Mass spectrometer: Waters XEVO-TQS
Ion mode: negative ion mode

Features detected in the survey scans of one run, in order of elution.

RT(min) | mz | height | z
19.56 | 235.016 | 3.8e6 | -
19.56 | 76.945 | 3.3e6 | -
19.56 | 241.674 | 2.9e6 | -
19.60 | 325.665 | 4.4e6 | -
19.60 | 242.186 | 4.2e6 | -
19.60 | 268.050 | 2.8e6 | -
19.60 | 248.908 | 2.6e6 | -
19.65 | 62.347 | 4.1e6 | -
19.65 | 255.822 | 3.9e6 | -
19.65 | 248.972 | 3.5e6 | -
19.69 | 227.462 | 4.1e6 | -
19.69 | 115.232 | 3.4e6 | -
19.69 | 289.112 | 3.2e6 | -
19.69 | 336.932 | 3.0e6 | -
19.74 | 269.394 | 4.4e6 | -
19.74 | 268.754 | 4.3e6 | -
19.74 | 284.438 | 4.0e6 | -
19.74 | 234.696 | 2.8e6 | -
19.78 | 326.177 | 3.3e6 | -
19.78 | 237.129 | 2.9e6 | -
19.82 | 114.592 | 4.4e6 | -
19.82 | 338.597 | 4.1e6 | -
19.82 | 226.758 | 3.8e6 | -
19.82 | 142.698 | 3.7e6 | -
19.87 | 94.744 | 3.6e6 | -
19.87 | 154.670 | 3.3e6 | -
19.87 | 336.996 | 3.2e6 | -
19.91 | 138.152 | 4.5e6 | -
19.91 | 95.128 | 3.9e6 | -
19.91 | 296.730 | 3.4e6 | -
19.91 | 155.182 | 3.2e6 | -
19.91 | 297.434 | 3.1e6 | -
19.96 | 276.692 | 4.4e6 | -
19.96 | 115.168 | 4.2e6 | -
19.96 | 281.430 | 3.5e6 | -
19.96 | 135.399 | 3.2e6 | -
20.00 | 150.765 | 4.0e6 | -
20.00 | 242.378 | 3.8e6 | -
20.00 | 221.316 | 3.8e6 | -
20.00 | 158.575 | 3.7e6 | -
20.04 | 274.580 | 4.4e6 | -
20.04 | 220.676 | 4.3e6 | -
20.04 | 154.798 | 4.2e6 | -
20.04 | 156.591 | 4.1e6 | -
20.04 | 138.088 | 3.8e6 | -
20.04 | 196.540 | 3.6e6 | -
20.09 | 168.691 | 4.4e6 | -
20.09 | 337.124 | 3.0e6 | -
20.13 | 159.152 | 4.3e6 | -
20.13 | 310.493 | 4.2e6 | -
20.13 | 155.054 | 4.1e6 | -
20.13 | 226.822 | 4.1e6 | -
20.13 | 312.158 | 4.0e6 | -
20.13 | 312.030 | 3.9e6 | -
20.13 | 311.646 | 3.9e6 | -
20.13 | 325.921 | 3.2e6 | -
20.13 | 253.005 | 3.1e6 | -
20.18 | 337.060 | 3.4e6 | -
20.18 | 267.794 | 3.0e6 | -
20.22 | 159.088 | 4.4e6 | -
20.22 | 255.950 | 4.4e6 | -
20.22 | 227.398 | 4.1e6 | -
20.22 | 325.985 | 4.0e6 | -
20.22 | 140.649 | 4.0e6 | -
20.22 | 184.760 | 3.2e6 | -
20.26 | 311.966 | 4.1e6 | -
20.26 | 137.704 | 3.3e6 | -
20.26 | 184.696 | 3.0e6 | -
20.31 | 137.896 | 4.5e6 | -
20.31 | 114.720 | 4.4e6 | -
20.35 | 77.073 | 3.9e6 | -
20.35 | 76.817 | 3.8e6 | -
20.39 | 220.740 | 3.9e6 | -
20.39 | 76.753 | 3.8e6 | -
20.39 | 241.674 | 3.4e6 | -
20.39 | 76.881 | 3.3e6 | -
20.39 | 353.064 | 3.0e6 | -
20.44 | 255.694 | 4.5e6 | -
20.44 | 154.990 | 3.5e6 | -
20.44 | 312.350 | 3.3e6 | -
20.44 | 337.316 | 2.5e6 | -
20.48 | 137.768 | 4.4e6 | -
20.48 | 256.270 | 3.9e6 | -
20.48 | 283.798 | 3.8e6 | -
20.53 | 281.237 | 4.0e6 | -
20.53 | 151.213 | 3.5e6 | -
20.53 | 117.281 | 3.3e6 | -
20.53 | 239.049 | 3.0e6 | -
20.57 | 212.993 | 3.7e6 | -
20.57 | 151.149 | 3.5e6 | -
20.57 | 114.592 | 3.3e6 | -
20.57 | 267.922 | 3.2e6 | -
20.61 | 277.204 | 4.5e6 | -
20.61 | 293.465 | 4.0e6 | -
20.61 | 172.660 | 3.9e6 | -
20.61 | 264.657 | 3.7e6 | -
20.61 | 257.295 | 3.6e6 | -
20.61 | 173.236 | 3.4e6 | -
20.61 | 233.224 | 2.9e6 | -
20.66 | 236.937 | 3.1e6 | -
20.70 | 311.902 | 4.2e6 | -
20.70 | 150.701 | 3.8e6 | -
20.70 | 312.222 | 3.7e6 | -
20.70 | 284.310 | 3.5e6 | -
20.70 | 311.710 | 2.9e6 | -
20.75 | 311.582 | 4.3e6 | -
20.75 | 158.703 | 3.9e6 | -
20.75 | 150.957 | 3.8e6 | -
20.75 | 296.666 | 3.5e6 | -
20.79 | 155.118 | 3.2e6 | -
20.79 | 298.842 | 3.0e6 | -
20.83 | 172.532 | 4.2e6 | -
20.83 | 268.114 | 3.6e6 | -
20.83 | 281.109 | 3.6e6 | -
20.83 | 138.088 | 3.5e6 | -
20.83 | 227.398 | 3.0e6 | -
20.83 | 154.734 | 3.0e6 | -
20.88 | 276.692 | 4.2e6 | -
20.88 | 242.314 | 4.0e6 | -
20.88 | 184.888 | 3.3e6 | -
20.88 | 200.894 | 3.3e6 | -
20.88 | 307.036 | 3.0e6 | -
20.92 | 312.094 | 4.2e6 | -
20.92 | 140.713 | 4.0e6 | -
20.92 | 150.893 | 3.8e6 | -
20.92 | 338.597 | 3.6e6 | -
20.92 | 199.357 | 3.5e6 | -
20.92 | 185.336 | 3.4e6 | -
20.92 | 326.177 | 3.1e6 | -
20.92 | 300.891 | 3.0e6 | -
20.97 | 220.740 | 4.1e6 | -
20.97 | 238.985 | 3.5e6 | -
20.97 | 264.593 | 3.4e6 | -
20.97 | 238.857 | 3.2e6 | -
20.97 | 199.293 | 3.2e6 | -
20.97 | 213.185 | 3.1e6 | -
20.97 | 185.849 | 3.0e6 | -
20.97 | 326.113 | 2.7e6 | -
21.01 | 245.899 | 3.6e6 | -
21.01 | 283.734 | 3.2e6 | -
21.05 | 276.884 | 4.4e6 | -
21.05 | 284.054 | 3.2e6 | -
21.05 | 295.129 | 3.1e6 | -
21.10 | 277.140 | 4.4e6 | -
21.10 | 196.540 | 4.0e6 | -
21.10 | 76.945 | 3.7e6 | -
21.10 | 277.204 | 3.6e6 | -
21.14 | 227.270 | 4.3e6 | -
21.14 | 269.394 | 3.3e6 | -
21.14 | 150.829 | 3.0e6 | -
21.19 | 312.286 | 4.5e6 | -
21.19 | 213.313 | 3.1e6 | -
21.23 | 227.014 | 4.5e6 | -
21.23 | 268.754 | 4.3e6 | -
21.23 | 158.575 | 4.0e6 | -
21.23 | 326.049 | 3.4e6 | -
21.23 | 311.838 | 3.3e6 | -
21.23 | 256.398 | 3.3e6 | -
21.23 | 184.696 | 3.0e6 | -
21.23 | 283.990 | 3.0e6 | -
21.27 | 140.649 | 4.2e6 | -
21.27 | 184.888 | 3.6e6 | -
21.27 | 310.493 | 3.4e6 | -
21.27 | 172.660 | 3.1e6 | -
21.27 | 281.365 | 3.0e6 | -
21.27 | 265.425 | 2.8e6 | -
21.32 | 256.078 | 4.3e6 | -
21.32 | 256.334 | 4.0e6 | -
21.32 | 257.231 | 3.6e6 | -
21.32 | 268.050 | 3.5e6 | -
21.32 | 142.826 | 3.0e6 | -
21.36 | 239.113 | 3.4e6 | -
21.36 | 227.462 | 3.1e6 | -
21.45 | 220.804 | 4.3e6 | -
21.45 | 276.948 | 3.7e6 | -
21.45 | 116.448 | 3.5e6 | -
21.45 | 227.398 | 3.3e6 | -
21.45 | 284.438 | 3.2e6 | -
21.45 | 285.911 | 2.9e6 | -
21.45 | 213.185 | 2.5e6 | -
21.45 | 336.996 | 2.4e6 | -
21.49 | 276.756 | 4.5e6 | -
21.49 | 137.832 | 4.3e6 | -
21.49 | 256.014 | 3.8e6 | -
21.49 | 143.210 | 3.7e6 | -
21.49 | 201.278 | 3.4e6 | -
21.49 | 241.930 | 3.4e6 | -
21.54 | 220.868 | 4.0e6 | -
21.54 | 264.593 | 3.8e6 | -
21.54 | 267.922 | 3.3e6 | -
21.54 | 169.267 | 3.3e6 | -
21.54 | 281.237 | 2.9e6 | -
21.54 | 312.350 | 2.8e6 | -
21.58 | 246.283 | 4.0e6 | -
21.58 | 285.847 | 4.0e6 | -
21.58 | 186.105 | 3.6e6 | -
21.58 | 143.274 | 3.4e6 | -
21.58 | 280.789 | 3.1e6 | -
21.58 | 311.710 | 3.0e6 | -
21.58 | 137.640 | 2.9e6 | -
